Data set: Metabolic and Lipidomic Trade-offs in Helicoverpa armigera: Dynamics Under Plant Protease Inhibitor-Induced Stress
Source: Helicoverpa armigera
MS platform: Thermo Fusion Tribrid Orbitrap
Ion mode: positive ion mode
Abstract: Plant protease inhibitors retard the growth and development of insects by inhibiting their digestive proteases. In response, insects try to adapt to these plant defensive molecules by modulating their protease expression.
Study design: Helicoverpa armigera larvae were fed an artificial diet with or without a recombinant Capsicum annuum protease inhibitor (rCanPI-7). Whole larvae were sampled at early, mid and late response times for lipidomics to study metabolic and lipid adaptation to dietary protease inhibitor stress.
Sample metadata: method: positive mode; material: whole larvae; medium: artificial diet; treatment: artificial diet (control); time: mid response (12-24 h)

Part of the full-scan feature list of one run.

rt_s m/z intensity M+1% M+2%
38 324.1299 7.3e4 - -
38 295.1631 7.2e4 - -
38 258.1428 7.1e4 - -
38 350.0837 7.1e4 - -
38 358.1948 7.0e4 - -
38 369.2469 6.9e4 - -
38 354.1399 6.6e4 - -
38 608.2513 6.5e4 - -
38 310.1741 6.4e4 - -
38 336.0681 6.4e4 - -
38 387.2698 5.9e4 - -
38 391.0369 5.5e4 - -
38 298.1133 5.4e4 - -
38 361.0649 5.3e4 - -
38 405.1031 5.3e4 - -
38 317.0874 4.8e4 - -
38 616.1656 4.7e4 - -
38 645.3332 4.5e4 - -
38 340.1843 4.4e4 - -
38 302.2054 4.4e4 - -
38 400.1953 4.4e4 - -
40 321.1287 1.1e6 12 7
40 273.1191 7.3e5 - -
40 257.9911 5.4e5 - -
40 425.1080 3.1e5 32 -
40 263.1371 3.1e5 - -
40 392.0828 3.0e5 - -
40 365.1546 2.9e5 - -
40 293.0068 2.1e5 - -
40 409.1807 2.1e5 - -
40 281.0069 2.1e5 - -
40 241.9963 2.1e5 - -
40 415.0986 2.1e5 18 -
40 407.0109 2.0e5 - -
40 239.1472 1.9e5 - -
40 480.2782 1.6e5 - -
40 350.2413 1.4e5 - -
40 540.3357 1.2e5 33 -
40 255.2162 1.1e5 - -
40 402.1761 1.1e5 - -
